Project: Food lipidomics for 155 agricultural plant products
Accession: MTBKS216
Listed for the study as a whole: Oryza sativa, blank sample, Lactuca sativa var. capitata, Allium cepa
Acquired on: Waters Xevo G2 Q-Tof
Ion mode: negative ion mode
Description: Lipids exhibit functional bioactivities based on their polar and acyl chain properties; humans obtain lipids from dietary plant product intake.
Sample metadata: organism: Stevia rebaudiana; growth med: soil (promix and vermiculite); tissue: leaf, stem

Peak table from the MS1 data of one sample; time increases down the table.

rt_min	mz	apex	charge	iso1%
4.37	109.037	4.5e2	-	-
4.37	813.674	3.0e2	-	-
4.37	858.576	2.4e2	-	-
4.37	759.498	2.4e2	-	-
4.37	696.479	2.2e2	-	-
4.37	814.694	1.8e2	-	-
4.38	824.576	5.6e2	-	-
4.38	782.529	4.8e2	1	69
4.38	767.559	4.7e2	-	-
4.38	833.613	4.6e2	-	-
4.38	833.548	1.9e2	-	-
4.40	693.455	4.3e2	1	69
4.40	753.557	3.9e2	-	-
4.41	971.520	4.1e2	-	-
4.41	547.434	2.4e2	-	-
4.41	144.884	2.2e2	-	-
4.43	939.519	7.0e2	-	-
4.43	1021.523	3.8e2	-	-
4.45	807.583	5.4e2	-	-
4.45	933.500	2.4e2	-	-
4.47	992.533	7.4e2	-	-
4.47	1018.532	3.1e2	-	-
4.47	1086.377	2.0e2	-	-
4.50	1058.570	6.3e2	-	-
4.50	1006.516	4.2e2	-	-
4.52	975.529	5.8e2	1	42
4.52	1019.511	4.0e2	-	-
4.53	993.534	4.4e2	-	-
4.53	197.813	2.4e2	-	-
4.55	842.559	5.5e2	-	-
4.55	815.547	4.8e2	-	-
4.55	946.678	4.2e2	-	-
4.55	794.543	3.8e2	-	-
4.55	795.547	3.2e2	-	-
4.55	1591.177	2.4e2	-	-
4.57	158.976	2.3e2	-	-
4.58	846.634	6.1e2	-	-
4.58	821.573	2.9e2	-	-
4.58	800.630	2.2e2	-	-
4.58	137.009	1.5e2	-	-
